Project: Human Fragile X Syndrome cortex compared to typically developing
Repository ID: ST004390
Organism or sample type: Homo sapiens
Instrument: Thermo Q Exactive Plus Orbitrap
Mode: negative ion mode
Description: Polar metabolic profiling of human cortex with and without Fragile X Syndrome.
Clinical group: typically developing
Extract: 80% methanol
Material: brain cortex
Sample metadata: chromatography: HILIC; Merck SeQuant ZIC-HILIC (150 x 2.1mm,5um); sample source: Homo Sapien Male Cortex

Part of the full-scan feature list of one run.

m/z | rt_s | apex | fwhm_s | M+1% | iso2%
124.001 | 502 | 1.3e5 | 10 | - | -
285.073 | 502 | 1.3e5 | 16 | - | -
159.029 | 502 | 1.2e5 | 13 | - | -
376.006 | 502 | 1.1e5 | 11 | - | -
189.052 | 502 | 9.3e4 | 17 | - | -
471.069 | 502 | 8.3e4 | 11 | - | -
250.039 | 502 | 5.9e4 | 16 | - | -
329.087 | 502 | 5.6e4 | 11 | - | -
356.051 | 502 | 5.0e4 | 17 | - | -
98.006 | 502 | 4.6e4 | 6 | - | -
265.019 | 502 | 4.6e4 | 11 | - | -
329.078 | 502 | 3.7e4 | 13 | - | -
307.067 | 502 | 3.7e4 | 4 | - | -
225.089 | 502 | 3.6e4 | 6 | - | -
424.056 | 502 | 4.1e4 | 4 | - | -
363.102 | 502 | 3.7e4 | 8 | - | -
165.018 | 503 | 3.4e5 | 17 | - | -
234.008 | 503 | 1.5e5 | 14 | 6 | -
168.014 | 503 | 1.3e5 | 14 | - | -
100.076 | 503 | 1.1e5 | 18 | - | -
395.064 | 503 | 1.1e5 | 11 | - | -
213.078 | 503 | 7.4e4 | 21 | - | -
313.101 | 503 | 7.0e4 | 12 | 14 | -
221.047 | 503 | 6.3e4 | 9 | - | -
110.035 | 503 | 6.1e4 | 10 | - | -
394.080 | 503 | 5.9e4 | 10 | - | -
296.025 | 503 | 5.8e4 | 11 | - | -
110.043 | 503 | 4.7e4 | 8 | - | -
278.063 | 503 | 4.0e4 | 6 | - | -
459.170 | 503 | 9.5e4 | 8 | 32 | 15
342.048 | 503 | 4.5e4 | 8 | - | -
423.115 | 503 | 4.5e4 | 7 | - | -
377.053 | 503 | 4.0e4 | 14 | - | -
87.044 | 504 | 1.8e5 | 47 | - | -
173.081 | 504 | 1.6e5 | 67 | - | -
438.115 | 504 | 1.1e5 | 8 | 21 | 32
320.066 | 504 | 9.8e4 | 8 | - | -
225.061 | 504 | 9.8e4 | 10 | - | -
419.044 | 504 | 9.2e4 | 5 | 9 | -
442.125 | 504 | 8.2e4 | 13 | - | -
